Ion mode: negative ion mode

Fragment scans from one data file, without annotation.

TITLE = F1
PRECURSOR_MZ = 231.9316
134.865	38
190.927	30
206.972	100

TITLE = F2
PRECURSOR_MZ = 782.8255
112.986	16
180.973	27
198.937	5
206.973	8
235.926	2
248.960	100
249.965	5
316.948	57
317.951	3
334.911	4
384.936	28
400.909	2
452.923	19
520.909	13
536.883	2
588.900	7
604.870	2
656.881	4
724.872	3

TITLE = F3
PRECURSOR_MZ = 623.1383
190.927	23
206.971	100

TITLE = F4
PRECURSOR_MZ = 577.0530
123.045	29
149.025	62
162.035	19
186.071	13
195.016	12
204.075	33
231.030	29
243.061	16
247.063	29
269.046	28
293.044	80
299.012	18
311.053	55
327.014	14
328.976	12
340.980	38
341.984	25
421.046	11
466.040	10
467.057	9
477.058	100
479.051	41
493.993	38
496.003	37
503.001	33
511.048	91
525.043	12
539.997	15

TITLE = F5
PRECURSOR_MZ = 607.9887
150.034	15
293.041	43
299.016	13
311.054	47
327.004	14
341.986	30
357.980	12
466.045	10
477.061	100
479.052	68
496.008	41
498.010	8
504.011	13
511.048	93
540.002	21

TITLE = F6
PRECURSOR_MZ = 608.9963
311.053	55
326.034	7
327.014	14
341.984	15
467.057	9
477.058	100
479.051	33
492.008	9
498.010	9
511.048	66
513.059	5
539.997	15

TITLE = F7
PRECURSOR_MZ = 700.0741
124.017	2
125.025	17
137.025	4
151.039	3
161.061	3
165.020	3
167.000	2
169.014	91
169.050	2
170.018	7
179.035	2
187.040	3
193.014	7
203.071	6
205.051	4
245.082	12
253.051	2
271.061	9
289.072	81
293.044	2
303.052	4
331.047	5
441.083	100
463.065	10
477.058	3
495.002	5
511.048	3

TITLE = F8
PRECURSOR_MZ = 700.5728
149.025	46
166.023	10
195.016	9
221.080	20
225.057	10
247.063	22
257.045	11
269.046	20
293.044	59
311.053	31
325.034	25
327.014	10
328.976	9
340.980	28
341.984	18
356.972	17
373.006	6
464.067	83
477.058	73
479.051	30
492.008	6
493.993	28
495.002	100
498.010	6
503.001	17
511.048	67
525.043	9
539.997	18

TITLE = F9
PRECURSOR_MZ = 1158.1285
125.025	8
137.025	2
169.014	63
169.049	3
170.018	4
193.013	3
203.072	4
205.050	2
245.082	7
271.062	6
289.072	61
303.052	3
331.047	3
441.082	100
463.065	5
495.005	3
884.170	4
907.131	2
936.080	4

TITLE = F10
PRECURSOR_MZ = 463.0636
125.025	13
137.025	3
149.026	2
151.040	2
169.014	100
170.018	7
187.041	2
193.013	5
203.072	6
205.050	4
245.082	11
271.062	9
289.072	98
303.052	4
331.047	4
442.086	27
463.065	7

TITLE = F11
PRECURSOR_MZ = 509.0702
125.025	9
137.024	2
169.014	63
169.050	2
170.018	5
187.040	2
193.014	4
203.072	4
205.052	3
245.082	7
271.061	7
289.072	60
303.050	3
331.047	2
441.082	100
463.065	6
477.058	2
495.003	4

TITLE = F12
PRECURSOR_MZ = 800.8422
112.986	16
180.973	27
198.937	6
206.973	8
235.926	2
248.960	100
249.965	5
316.948	57
317.951	4
332.921	2
334.911	5
384.936	28
385.939	3
400.909	3
452.923	19
453.927	3
520.909	13
536.883	2
588.900	9
604.870	2
656.881	4
724.872	4
792.859	3

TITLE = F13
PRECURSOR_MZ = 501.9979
125.025	8
137.025	2
169.014	63
169.049	3
170.018	4
193.013	3
203.072	4
205.050	2
245.082	7
271.062	6
289.072	61
303.052	3
331.047	3
441.082	100
463.065	5
495.005	2

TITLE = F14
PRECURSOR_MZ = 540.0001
125.025	8
137.025	2
169.014	63
169.049	3
170.018	4
193.013	3
203.072	4
205.050	2
245.082	7
271.062	6
289.072	62
303.052	3
331.047	3
441.082	100
463.065	5
495.005	3

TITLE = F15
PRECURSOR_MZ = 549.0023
125.025	8
137.025	2
169.014	63
169.049	3
170.018	4
193.013	3
203.072	4
205.050	2
245.082	7
271.062	6
289.072	61
303.052	3
331.047	3
441.082	100
463.065	5
495.005	2

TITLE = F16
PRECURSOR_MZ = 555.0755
125.025	13
137.025	3
149.026	2
151.040	2
169.014	100
170.018	6
187.041	2
193.013	5
203.072	5
205.050	4
245.082	10
271.062	7
289.072	96
303.052	4
331.047	3
463.065	8
495.005	4
511.044	2

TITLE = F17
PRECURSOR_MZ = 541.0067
125.025	8
137.025	2
169.014	63
169.049	3
170.018	4
193.013	3
203.072	4
205.050	2
245.082	7
271.062	6
289.072	62
303.052	3
331.047	3
441.082	100
463.065	5
495.005	3

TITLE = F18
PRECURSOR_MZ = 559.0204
125.025	5
169.014	41
169.050	4
170.018	3
245.081	4
271.061	3
289.072	39
441.083	100
463.065	3

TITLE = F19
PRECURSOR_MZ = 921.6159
123.047	17
124.018	42
149.026	53
151.040	62
159.045	33
161.024	29
161.060	55
165.018	43
187.041	36
202.064	18
204.074	18
221.083	21
225.058	14
231.030	12
243.068	11
247.065	19
293.044	47
311.051	24
341.978	15
356.972	11
464.068	64
477.059	42
479.049	24
493.997	26
495.005	100
503.007	19
511.044	57
539.994	15

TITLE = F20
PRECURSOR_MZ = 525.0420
125.025	13
137.025	3
166.999	3
169.014	95
170.018	8
193.014	5
203.072	4
205.050	3
245.082	9
271.062	9
289.072	100
303.051	4
331.047	4
463.065	7
495.000	3

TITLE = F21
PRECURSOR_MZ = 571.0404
125.025	6
169.014	45
169.050	2
170.018	4
193.014	2
203.072	2
245.082	4
271.062	4
289.072	48
441.082	100
463.065	3

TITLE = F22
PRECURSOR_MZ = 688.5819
125.025	6
169.014	45
169.050	2
170.018	4
193.014	2
203.072	2
245.082	4
271.062	4
289.072	48
331.047	2
441.082	100
463.065	3

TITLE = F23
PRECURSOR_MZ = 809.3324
145.932	14
146.938	13
154.948	6
162.984	17
170.942	12
190.930	22
196.940	13
197.942	12
198.937	69
206.973	100
232.988	20
235.926	29
242.946	4
250.965	21
258.913	17
306.919	4
326.904	12
332.921	23
385.939	23
394.889	17
400.909	28
402.900	17
470.885	12
538.877	8
604.870	29
672.861	16

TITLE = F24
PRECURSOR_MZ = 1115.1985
125.025	5
169.014	43
170.017	3
245.081	3
271.061	4
289.072	42
441.082	100
463.065	2
883.171	13
936.083	3

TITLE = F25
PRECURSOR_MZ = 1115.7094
125.025	5
169.014	40
170.018	3
245.082	3
271.062	3
289.072	40
441.083	100
883.172	12
936.079	2

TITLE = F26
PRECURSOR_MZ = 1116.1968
125.025	5
169.014	43
170.017	3
245.081	3
271.061	4
289.072	42
441.082	100
463.065	2
883.171	13
936.083	3

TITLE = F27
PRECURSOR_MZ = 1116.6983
125.025	5
169.014	40
170.018	3
245.082	3
271.062	3
289.072	40
441.083	100
883.172	12
936.079	2

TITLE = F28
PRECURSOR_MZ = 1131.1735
125.025	5
169.014	43
170.017	3
245.081	3
271.061	4
289.072	42
441.082	100
463.065	2
883.171	13
936.083	3

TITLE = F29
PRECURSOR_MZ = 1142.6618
125.025	5
169.014	43
170.017	3
245.081	3
271.061	4
289.072	42
441.082	100
463.065	2
883.171	13
936.083	3

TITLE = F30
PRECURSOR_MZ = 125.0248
109.030	2
121.029	2
123.010	3
123.046	5
125.025	100

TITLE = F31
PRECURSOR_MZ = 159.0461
109.030	2
121.029	3
123.010	3
123.046	5
124.017	10
125.025	100
126.028	6
137.025	20
145.029	7
146.037	2
149.025	7
151.040	15
159.046	9

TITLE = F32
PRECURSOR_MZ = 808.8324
145.932	14
146.938	13
154.948	6
162.984	17
170.942	12
190.930	22
196.940	13
197.942	12
198.937	69
206.973	100
232.988	20
235.926	29
242.946	4
250.965	21
258.913	17
306.919	4
326.904	12
332.921	23
385.939	23
394.889	17
400.909	28
402.900	17
470.885	12
538.877	8
604.870	29
672.861	16

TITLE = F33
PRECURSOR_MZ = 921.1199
125.025	5
169.014	43
170.017	3
245.081	3
271.061	4
289.072	42
441.082	100
463.065	2
883.171	13

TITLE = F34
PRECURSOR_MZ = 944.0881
125.025	5
169.014	36
169.050	4
170.018	3
245.082	3
271.062	3
289.072	40
441.083	100
883.172	12
936.079	2

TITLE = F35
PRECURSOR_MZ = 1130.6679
125.025	4
169.014	43
170.018	3
245.082	3
271.062	4
289.072	40
441.083	100
463.066	2
883.172	13
936.083	2

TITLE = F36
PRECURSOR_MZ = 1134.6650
125.025	4
169.014	39
169.050	5
170.018	3
245.082	3
271.062	4
289.072	40
441.083	100
463.066	2
883.172	13
936.083	2

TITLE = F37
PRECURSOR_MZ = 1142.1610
125.025	4
169.014	43
170.018	3
245.082	3
271.062	4
289.072	40
441.083	100
463.066	2
883.172	13
936.083	2

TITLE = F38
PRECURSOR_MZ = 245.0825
125.025	11
137.025	3
166.999	2
169.014	100
169.050	5
170.018	7
187.040	2
193.014	4
203.072	4
205.051	3
245.082	8

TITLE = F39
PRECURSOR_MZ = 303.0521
125.025	11
137.025	3
166.999	2
169.014	96
169.050	5
170.018	6
187.040	2
193.014	4
203.072	4
205.051	3
245.082	8
271.062	9
289.072	100
289.120	3
303.052	4

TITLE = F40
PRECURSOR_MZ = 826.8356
112.986	16
180.973	27
198.937	6
206.973	8
235.926	2
248.960	100
249.965	5
316.948	57
317.951	4
332.921	2
334.911	5
384.936	28
385.939	3
400.909	3
452.923	19
453.927	3
520.909	13
536.883	2
588.900	9
604.870	2
656.881	4
724.872	4
792.859	3

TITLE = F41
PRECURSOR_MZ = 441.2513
125.025	11
137.025	3
166.999	2
169.014	96
169.050	5
170.018	6
187.040	3
193.014	4
203.072	4
205.051	3
245.082	8
271.062	9
289.072	100
289.120	3
303.052	4
331.047	4

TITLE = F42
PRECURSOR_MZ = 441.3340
125.025	11
137.025	3
166.999	2
169.014	96
169.050	5
170.018	6
187.040	2
193.014	4
203.072	4
205.051	3
245.082	8
271.062	9
289.072	100
289.120	3
303.052	4
331.047	4

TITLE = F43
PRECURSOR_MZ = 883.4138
125.025	4
169.014	39
169.050	2
170.018	3
245.082	3
271.062	4
289.072	40
441.083	100
463.066	2

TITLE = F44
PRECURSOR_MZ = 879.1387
125.025	4
169.014	39
169.050	5
170.018	3
245.082	3
271.062	4
289.072	40
441.083	100
463.066	2

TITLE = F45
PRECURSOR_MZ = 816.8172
145.932	49
146.938	46
154.948	20
162.984	59
170.942	42
190.930	76
199.938	30
232.988	70
242.946	14
258.913	59
306.919	16
326.904	43
394.889	60
400.909	100
672.861	56

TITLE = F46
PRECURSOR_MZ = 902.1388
125.025	4
169.014	39
169.050	2
170.018	3
245.082	3
271.062	4
289.072	40
441.083	100
463.066	2
883.172	13

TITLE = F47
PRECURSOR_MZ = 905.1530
125.025	4
169.014	39
169.050	5
170.018	3
245.082	3
271.062	4
289.072	40
441.083	100
463.066	2
883.172	13

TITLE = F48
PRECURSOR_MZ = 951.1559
125.025	5
169.014	36
169.050	4
170.018	3
245.082	3
271.062	3
289.072	40
441.083	100
883.172	12
936.079	2

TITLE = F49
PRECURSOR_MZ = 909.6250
125.025	4
169.014	39
169.050	5
170.018	3
245.082	3
271.062	4
289.072	40
441.083	100
463.066	2
883.172	13

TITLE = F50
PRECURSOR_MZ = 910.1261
125.025	4
169.014	39
169.050	5
170.018	3
245.082	3
271.062	4
289.072	40
441.083	100
463.066	2
883.172	13

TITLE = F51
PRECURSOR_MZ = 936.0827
125.025	4
169.014	39
169.050	5
170.018	3
245.082	3
271.062	4
289.072	40
441.083	100
463.066	2
883.172	13
936.083	2
